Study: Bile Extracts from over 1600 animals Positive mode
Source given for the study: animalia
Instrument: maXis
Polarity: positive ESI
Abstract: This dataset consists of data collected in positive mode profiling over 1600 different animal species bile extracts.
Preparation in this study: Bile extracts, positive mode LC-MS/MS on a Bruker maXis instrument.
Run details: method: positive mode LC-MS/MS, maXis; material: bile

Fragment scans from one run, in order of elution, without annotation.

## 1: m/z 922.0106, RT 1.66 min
mass/charge	299.196	551.071	790.018	922.009
rel. int.	4	5	6	100

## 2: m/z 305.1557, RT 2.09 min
mass/charge	115.014	115.079	139.074	143.073	160.127	206.152	218.926	246.928	305.153
rel. int.	6	6	5	9	5	5	5	5	100

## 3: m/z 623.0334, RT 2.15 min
mass/charge	125.989	289.941	331.953	351.957	353.957	393.968	413.973	415.972	455.987	457.987	475.994	477.989	478.994	540.006	541.009	558.017	559.022	623.033
rel. int.	5	9	11	9	6	21	15	15	19	6	24	39	5	93	13	32	5	100

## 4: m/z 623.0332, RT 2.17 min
mass/charge	289.941	331.952	351.959	353.957	373.960	393.973	395.967	413.980	415.971	455.986	457.986	475.992	477.990	540.005	541.009	558.015	559.028	623.032
rel. int.	6	11	11	5	5	23	5	17	15	22	5	24	39	100	12	34	5	92

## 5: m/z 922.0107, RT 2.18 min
mass/charge	237.022	484.972	922.008
rel. int.	5	5	100

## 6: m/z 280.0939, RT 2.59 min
mass/charge	108.044	122.070	124.086	125.086	126.091	156.011	157.014	176.106	177.108	186.032	204.043	205.043	206.039	213.113	280.094
rel. int.	27	4	45	4	5	51	4	95	9	15	100	8	6	14	6

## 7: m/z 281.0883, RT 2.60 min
mass/charge	108.044	124.086	125.084	126.092	156.011	157.014	176.057	176.107	177.110	186.033	204.042	205.042	206.038	213.112	279.090	279.166
rel. int.	30	47	5	10	47	8	3	100	17	9	94	13	4	16	31	11

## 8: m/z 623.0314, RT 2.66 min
mass/charge	287.946	289.944	329.961	331.954	351.956	393.970	413.973	415.974	455.987	457.987	475.991	477.990	478.984	540.004	541.009	558.020	559.018	623.033
rel. int.	5	7	5	15	8	25	16	13	18	7	25	38	5	100	11	30	5	82

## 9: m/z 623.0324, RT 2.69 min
mass/charge	287.948	289.944	291.937	331.954	351.958	373.968	393.969	395.967	413.974	415.973	455.988	457.987	475.992	477.989	540.005	541.012	558.013	623.033
rel. int.	6	6	5	12	8	5	23	5	12	16	21	6	23	41	100	11	32	86

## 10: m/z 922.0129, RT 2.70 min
mass/charge	281.044	300.986	301.069	302.076	316.166	413.062	922.012
rel. int.	5	8	23	8	4	4	100

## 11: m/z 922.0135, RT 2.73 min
mass/charge	301.069	302.133	305.135	313.062	315.161	333.128	487.004	512.061	555.023	789.937	834.277	922.019
rel. int.	21	7	5	4	4	4	4	4	4	5	5	100

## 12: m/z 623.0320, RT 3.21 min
mass/charge	125.992	269.934	289.942	331.951	351.959	353.952	393.969	395.965	413.974	415.967	455.988	457.986	475.994	477.990	540.004	541.009	558.019	623.031
rel. int.	6	6	8	14	8	6	25	6	15	12	19	6	23	41	100	13	35	84

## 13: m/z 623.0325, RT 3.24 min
mass/charge	289.946	291.938	331.952	351.958	353.956	373.963	393.971	413.979	415.973	455.989	457.981	475.995	477.988	478.983	540.007	541.011	558.018	623.031
rel. int.	9	7	14	11	6	6	21	13	14	22	6	23	42	6	100	13	35	93

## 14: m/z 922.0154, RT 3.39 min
mass/charge	193.123	279.118	327.189	363.205	422.142	494.972	521.270	622.039	644.022	922.010
rel. int.	6	6	5	6	5	6	6	7	7	100

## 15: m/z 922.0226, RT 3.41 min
mass/charge	179.053	286.994	373.150	602.680	604.570	665.050	805.796	922.021
rel. int.	6	6	6	6	6	6	6	100

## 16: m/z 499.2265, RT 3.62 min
mass/charge	99.076	119.084	144.092	152.041	175.074	187.144	217.030	229.126	234.075	235.133	347.162	397.089	399.292	401.202	411.173	463.260	464.250	499.226
rel. int.	5	6	5	6	6	5	5	5	5	5	6	5	6	5	6	15	5	100

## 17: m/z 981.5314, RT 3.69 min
mass/charge	247.101	321.267	337.144	339.267	357.280	358.274	375.290	419.135	419.224	420.169	420.230	421.215	437.157	437.233	438.234	439.228	455.245	456.255
rel. int.	8	3	3	12	26	5	8	4	53	3	17	4	9	100	23	5	12	8

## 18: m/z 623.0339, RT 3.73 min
mass/charge	289.943	331.952	333.953	351.963	373.967	393.969	413.977	415.971	455.988	457.981	475.993	477.990	478.986	540.006	541.009	558.015	559.019	623.031
rel. int.	8	14	6	12	6	23	15	12	19	6	24	42	6	100	12	39	6	90

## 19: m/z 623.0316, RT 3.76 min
mass/charge	289.940	329.957	331.953	351.958	353.957	373.966	393.970	395.960	413.976	415.971	455.988	457.985	475.995	477.988	540.007	541.006	558.016	623.032
rel. int.	8	5	11	8	7	5	24	5	14	15	20	8	23	39	100	11	29	81

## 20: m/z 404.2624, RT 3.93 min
mass/charge	105.072	107.089	137.129	138.134	144.102	145.049	145.101	147.113	165.097	169.111	179.143	183.139	201.147	202.149	204.122	207.136	311.169	404.262
rel. int.	8	6	27	6	26	25	7	16	6	6	10	18	59	15	13	6	6	100

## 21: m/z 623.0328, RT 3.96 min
mass/charge	289.940	291.939	309.954	331.953	351.961	393.969	413.976	415.971	455.988	457.983	475.994	477.989	478.987	540.006	541.010	558.017	559.020	623.031
rel. int.	5	5	5	11	8	22	14	14	19	6	23	38	5	99	12	36	4	100

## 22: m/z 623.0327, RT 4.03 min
mass/charge	287.949	289.942	291.938	331.952	351.960	393.971	395.969	413.977	415.972	455.988	457.984	475.992	477.988	478.987	540.005	541.009	558.016	623.032
rel. int.	7	9	6	13	10	25	5	16	14	20	7	26	42	6	100	13	32	98

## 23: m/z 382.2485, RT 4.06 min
mass/charge	120.081	176.107	177.109	190.121	247.179	382.247
rel. int.	3	100	13	13	3	15

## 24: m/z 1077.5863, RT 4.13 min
mass/charge	395.296	397.306	413.304	415.320	431.315	432.317	433.330	449.324	450.329	451.338	462.267	463.270	469.349	471.306	480.275	498.287	513.287	516.299
rel. int.	13	23	25	44	75	22	44	100	30	16	56	18	14	23	32	26	49	16

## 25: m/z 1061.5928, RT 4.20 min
mass/charge	379.298	397.308	398.312	415.319	416.322	433.329	434.332	435.337	451.339	452.343	453.347	477.267	495.277	496.278	497.289	513.287	531.297	532.299
rel. int.	5	18	6	49	15	77	23	4	100	29	5	4	11	3	3	11	11	3

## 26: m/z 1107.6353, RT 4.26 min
mass/charge	289.213	397.308	411.324	415.319	417.332	425.339	426.342	429.334	433.330	443.350	444.356	447.346	461.361	477.267	495.277	523.306	524.311	525.307
rel. int.	10	18	14	28	14	32	10	15	18	61	20	11	15	21	30	100	31	11

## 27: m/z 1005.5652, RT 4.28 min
mass/charge	359.293	381.316	397.307	399.323	400.329	415.319	417.334	418.339	421.238	433.329	435.345	439.249	440.253	453.354	477.266	495.275	497.291	498.296
rel. int.	41	12	23	63	16	31	100	24	36	13	17	97	26	20	22	23	47	12

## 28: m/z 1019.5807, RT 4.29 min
mass/charge	359.291	393.313	399.324	411.324	412.330	417.334	418.338	421.239	429.335	439.249	440.252	447.345	464.282	491.278	493.294	497.290	509.292	527.301
rel. int.	27	18	21	63	20	36	12	30	33	100	24	16	34	29	11	11	28	13

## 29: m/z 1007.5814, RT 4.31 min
mass/charge	341.284	359.294	360.295	381.314	399.323	400.327	417.335	418.335	419.343	421.240	435.341	439.249	440.249	453.355	479.277	497.291	498.295	499.280
rel. int.	5	17	4	10	57	16	100	27	4	17	12	31	5	11	10	45	15	4

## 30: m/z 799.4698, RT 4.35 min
mass/charge	381.313	399.324	400.327	417.334	418.338	419.341	435.344	436.350	453.356	454.359	479.280	497.292	498.295	499.293	515.302
rel. int.	6	39	11	100	30	5	10	3	11	3	5	33	10	3	3

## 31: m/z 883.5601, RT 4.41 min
mass/charge	215.143	279.210	297.220	298.226	315.230	333.241	334.245	381.312	399.324	400.325	417.334	418.337	419.341	435.340	453.355	479.281	497.290	498.295
rel. int.	9	8	21	5	19	44	10	11	58	16	100	27	5	5	6	5	17	4

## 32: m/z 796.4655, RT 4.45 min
mass/charge	381.313	399.323	400.328	411.323	417.334	418.338	419.341	435.343	453.356	479.283	491.281	497.292	498.295
rel. int.	6	30	8	3	100	26	3	6	5	7	6	39	10

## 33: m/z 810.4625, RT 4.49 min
mass/charge	381.316	399.323	400.328	417.334	418.340	435.347	453.355	457.327	470.379	475.338	476.343	477.341	479.281	497.292	498.296	537.287	555.297	556.300
rel. int.	7	42	13	96	28	11	9	15	7	100	35	7	10	51	15	6	27	8

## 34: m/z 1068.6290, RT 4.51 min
mass/charge	381.313	399.324	400.327	417.334	418.338	419.340	435.346	436.349	453.355	454.359	479.281	480.286	497.291	498.295	499.293	905.706	985.668
rel. int.	9	47	15	100	33	6	10	3	10	3	11	4	60	20	6	3	4

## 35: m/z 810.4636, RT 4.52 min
mass/charge	381.315	399.324	400.329	417.335	418.339	419.345	435.345	453.355	457.328	458.330	470.385	475.339	476.343	479.284	497.296	498.296	555.296	556.300
rel. int.	9	38	11	90	26	6	9	9	17	6	10	100	29	8	49	16	21	8

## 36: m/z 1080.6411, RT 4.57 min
mass/charge	381.314	395.329	399.324	400.327	413.339	414.343	417.335	418.339	431.350	475.339	479.281	493.296	494.300	497.291	498.295	499.295	509.292	555.296
rel. int.	14	9	62	17	33	12	91	30	12	26	18	50	18	100	29	10	12	10

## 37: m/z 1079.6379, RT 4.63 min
mass/charge	395.329	397.310	399.324	400.328	413.339	414.344	415.321	417.334	418.338	431.350	475.287	477.266	479.281	493.297	494.299	495.291	497.292	498.295
rel. int.	21	12	44	12	74	24	12	75	23	22	21	18	15	100	31	11	60	17

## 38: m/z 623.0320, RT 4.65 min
mass/charge	269.938	289.942	331.954	351.958	353.954	393.970	413.976	415.972	455.984	457.985	475.994	477.988	478.988	540.005	541.011	558.016	603.289	623.032
rel. int.	5	5	10	8	5	17	13	13	16	6	21	35	5	90	11	31	6	100

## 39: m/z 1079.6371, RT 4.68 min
mass/charge	383.329	395.329	399.323	413.339	414.344	415.320	417.335	418.340	431.350	432.353	449.360	467.371	475.285	477.266	493.297	494.298	495.280	497.293
rel. int.	13	24	31	100	35	18	64	15	39	13	15	17	14	16	70	23	13	39

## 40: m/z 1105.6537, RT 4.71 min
mass/charge	395.329	413.339	414.343	425.339	431.351	432.354	443.352	449.359	467.373	471.342	475.285	489.354	490.356	493.296	494.300	495.298	505.295	569.308
rel. int.	18	100	30	11	45	14	12	16	22	18	13	26	11	79	24	10	13	11

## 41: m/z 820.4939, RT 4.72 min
mass/charge	139.111	383.329	395.328	396.331	413.339	414.343	415.345	431.350	432.353	449.361	467.372	475.287	476.293	493.296	494.300	495.296	511.310	529.316
rel. int.	5	5	19	6	100	33	5	58	18	11	12	18	6	98	31	10	10	6

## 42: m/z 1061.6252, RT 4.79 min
mass/charge	393.313	399.323	411.323	413.339	414.342	417.335	429.334	430.339	431.350	435.344	461.271	462.275	479.282	480.285	493.297	497.291	498.296	515.303
rel. int.	25	26	42	63	19	29	56	17	27	23	63	20	74	23	61	100	30	28

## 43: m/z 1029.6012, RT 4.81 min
mass/charge	381.313	399.324	400.328	417.335	418.339	435.344	436.349	461.270	462.274	463.274	479.281	480.284	481.285	497.292	498.294	499.294	515.302	516.305
rel. int.	12	30	10	27	8	30	10	75	21	7	92	29	8	100	31	8	19	6

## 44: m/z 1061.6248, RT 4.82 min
mass/charge	395.329	399.325	411.324	413.339	414.342	417.334	429.334	431.349	461.271	462.274	479.281	480.284	493.296	497.291	498.294	511.307	512.311	515.302
rel. int.	36	22	25	93	26	26	30	55	58	18	89	26	41	100	31	75	21	28

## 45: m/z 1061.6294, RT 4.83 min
mass/charge	395.330	396.332	399.323	413.339	414.343	417.334	431.351	432.355	461.271	475.289	479.282	480.284	493.296	497.292	498.296	511.308	512.311	515.303
rel. int.	47	15	16	100	29	19	61	20	35	15	67	22	38	61	19	95	29	15

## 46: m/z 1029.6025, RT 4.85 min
mass/charge	271.203	381.313	382.317	399.324	400.327	413.340	417.335	418.336	435.345	461.271	462.271	479.280	480.284	481.289	497.291	498.294	515.304
rel. int.	3	15	5	23	7	5	20	5	6	20	7	100	29	10	41	12	5

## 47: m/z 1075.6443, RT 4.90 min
mass/charge	255.209	273.221	399.324	409.346	410.350	417.335	418.338	427.355	428.360	445.367	479.281	489.303	497.291	498.296	507.313	508.315	509.312	515.305
rel. int.	11	13	12	20	7	40	11	58	18	16	24	15	23	8	100	33	9	9

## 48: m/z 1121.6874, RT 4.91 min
mass/charge	397.345	409.345	410.348	427.355	428.359	429.362	445.367	446.369	463.377	489.302	490.306	507.312	508.316	509.314	525.324	543.334
rel. int.	5	19	6	63	20	3	18	6	5	12	4	100	33	10	7	3

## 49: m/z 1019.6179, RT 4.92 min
mass/charge	391.334	409.345	410.348	423.255	427.355	428.359	445.366	446.369	489.302	490.306	507.312	508.317	509.313	525.323
rel. int.	3	18	6	5	44	14	14	5	15	5	100	31	9	6

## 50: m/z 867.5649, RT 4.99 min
mass/charge	248.171	343.296	355.264	356.267	357.271	373.271	374.277	375.273	423.254	427.347	485.359	503.367	507.311
rel. int.	3	5	37	12	3	100	29	4	9	4	8	3	6

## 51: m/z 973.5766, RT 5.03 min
mass/charge	255.209	257.227	271.204	273.221	285.255	383.330	399.323	401.340	402.342	419.348	423.257	461.271	463.285	464.289	479.282	480.285	481.296	482.296
rel. int.	10	8	23	14	15	16	24	64	18	9	38	22	42	9	75	23	100	27

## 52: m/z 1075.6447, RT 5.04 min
mass/charge	271.205	273.216	399.324	401.340	409.345	425.342	427.355	428.359	445.369	463.286	479.283	480.285	481.297	482.300	489.303	507.312	508.316	525.321
rel. int.	12	10	12	29	23	12	82	21	23	16	35	11	73	18	18	100	30	10

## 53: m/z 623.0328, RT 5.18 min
mass/charge	190.049	289.943	290.926	331.951	333.949	351.958	373.963	393.970	413.978	415.972	455.988	457.985	475.993	477.989	540.006	541.008	558.017	623.032
rel. int.	14	7	5	13	5	10	5	22	14	15	20	6	23	42	100	10	34	100

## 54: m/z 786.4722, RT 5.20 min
mass/charge	383.332	401.342	402.343	417.331	441.332	442.340	454.392	459.344	460.344	461.358	463.285	464.289	481.298	482.299	483.296	539.299	540.299
rel. int.	11	33	10	6	11	3	6	100	29	4	22	7	94	31	10	23	6

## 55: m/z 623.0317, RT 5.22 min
mass/charge	190.049	269.938	289.940	331.953	351.958	353.955	373.961	393.969	413.978	415.973	455.988	457.979	475.991	477.989	540.006	541.007	558.017	623.032
rel. int.	4	5	6	11	6	5	5	22	15	13	22	5	22	39	94	11	31	100

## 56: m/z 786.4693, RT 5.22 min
mass/charge	383.330	399.329	401.338	402.340	417.339	441.334	454.388	459.343	460.348	461.349	463.291	464.287	481.296	482.300	483.298	539.299	540.307	541.299
rel. int.	11	3	30	9	5	8	6	96	28	5	24	6	100	34	9	24	9	3

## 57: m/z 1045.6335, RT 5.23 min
mass/charge	383.329	399.328	401.339	402.343	413.343	417.333	454.387	459.344	460.345	463.286	464.289	481.297	482.300	483.301	493.295	534.348	539.301	540.304
rel. int.	12	6	38	8	6	9	16	34	9	21	7	100	30	7	22	10	18	7

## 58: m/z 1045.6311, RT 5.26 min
mass/charge	383.329	401.338	402.342	413.340	417.338	454.388	459.342	463.286	477.299	481.297	482.304	483.302	493.297	494.303	497.293	534.345	539.300	540.299
rel. int.	7	18	4	5	6	11	9	8	5	100	28	7	22	6	5	16	16	4

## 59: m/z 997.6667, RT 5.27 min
mass/charge	271.206	273.220	383.329	401.337	402.343	409.310	410.313	427.319	428.323	429.325	445.329	446.334	459.344	463.287	464.290	481.298	482.300	483.297
rel. int.	5	5	9	14	5	43	13	100	29	5	61	17	8	21	7	65	19	6

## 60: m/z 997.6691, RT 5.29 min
mass/charge	271.203	273.221	313.254	383.327	401.342	409.309	410.312	427.319	428.322	429.330	443.316	445.330	446.333	459.341	463.286	464.294	481.298	482.300
rel. int.	6	7	6	11	15	42	13	100	33	7	11	81	22	9	21	7	55	17

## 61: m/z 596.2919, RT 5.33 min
mass/charge	459.336	537.256	555.261	556.274	573.274	574.281	575.280	591.287	592.289
rel. int.	5	4	16	4	100	29	14	13	6

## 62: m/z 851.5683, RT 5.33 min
mass/charge	231.174	281.224	299.237	300.237	317.247	335.257	355.192	383.330	384.330	401.299	401.341	402.314	402.344	463.287	464.288	481.298	482.299	483.297
rel. int.	5	12	33	7	15	8	5	17	9	7	30	5	11	58	11	100	33	10

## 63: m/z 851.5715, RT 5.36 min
mass/charge	231.178	281.228	299.233	300.238	317.246	318.248	335.256	336.258	355.193	383.323	401.337	459.341	463.287	464.281	465.289	481.300	482.305	483.293
rel. int.	8	12	43	12	28	9	30	7	7	14	24	7	51	13	9	100	21	8

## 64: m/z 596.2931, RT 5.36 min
mass/charge	459.346	537.261	555.265	556.265	573.277	574.276	575.280	591.286	596.299
rel. int.	4	5	15	5	100	31	8	11	3

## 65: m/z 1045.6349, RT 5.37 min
mass/charge	255.208	271.205	273.219	383.328	401.340	413.338	454.387	459.339	463.287	464.294	475.283	481.296	482.302	483.304	493.296	494.300	495.298	539.301
rel. int.	6	9	10	10	30	15	6	11	28	9	12	100	27	9	48	15	7	7

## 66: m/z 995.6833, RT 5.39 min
mass/charge	271.205	383.328	401.341	402.344	407.330	408.334	411.326	425.339	426.341	427.323	429.340	443.341	445.330	454.383	459.344	463.285	481.295	482.299
rel. int.	11	12	38	11	28	12	20	75	27	20	14	23	13	12	29	32	100	31

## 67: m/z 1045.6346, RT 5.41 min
mass/charge	123.116	255.212	271.206	273.219	383.330	401.339	402.342	413.342	414.347	459.341	463.285	464.291	475.287	481.297	482.299	483.299	493.297	494.300
rel. int.	8	6	14	13	7	28	9	16	7	5	24	7	13	100	28	9	58	18

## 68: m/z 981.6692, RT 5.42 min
mass/charge	271.204	383.331	393.311	394.318	401.339	402.343	411.323	412.326	413.326	425.339	429.337	430.340	461.356	463.286	464.289	481.294	482.301	483.300
rel. int.	6	11	26	10	31	8	66	18	7	11	61	14	9	35	11	100	35	9

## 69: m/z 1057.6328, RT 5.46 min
mass/charge	123.117	255.208	271.206	273.222	395.330	397.346	413.342	414.341	459.343	460.348	475.288	476.292	477.299	481.292	493.296	494.301	495.301	539.297
rel. int.	18	12	22	26	8	7	30	9	25	8	23	6	8	7	100	26	7	10

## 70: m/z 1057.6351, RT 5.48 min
mass/charge	123.117	255.209	271.204	272.210	273.220	395.329	397.342	413.338	414.343	415.355	459.343	471.340	475.287	476.289	477.298	493.298	494.300	495.297
rel. int.	21	12	26	7	28	8	9	26	11	8	13	7	28	10	13	100	35	9

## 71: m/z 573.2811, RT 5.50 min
mass/charge	142.900	142.937	144.930	160.949	183.106	453.337	573.283
rel. int.	3	77	3	3	2	4	100

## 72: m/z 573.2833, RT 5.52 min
mass/charge	123.120	142.938	147.114	160.949	253.189	255.205	271.210	379.296	453.340	454.350	491.291	491.356	571.267	571.404	573.284
rel. int.	3	73	3	5	2	2	2	2	4	3	2	3	3	3	100

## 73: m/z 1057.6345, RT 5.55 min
mass/charge	123.116	255.209	271.206	272.212	273.218	274.226	395.334	397.344	413.337	414.344	415.356	471.341	475.283	476.290	477.299	493.296	494.299	495.309
rel. int.	16	18	32	7	29	6	10	13	22	9	10	6	24	8	25	100	31	19

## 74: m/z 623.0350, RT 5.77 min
mass/charge	287.951	289.935	329.962	331.950	351.961	373.961	393.971	413.977	415.971	455.982	457.980	475.992	477.989	478.983	540.009	541.005	558.016	623.031
rel. int.	8	6	5	9	11	6	24	12	16	22	7	23	37	5	100	13	27	95
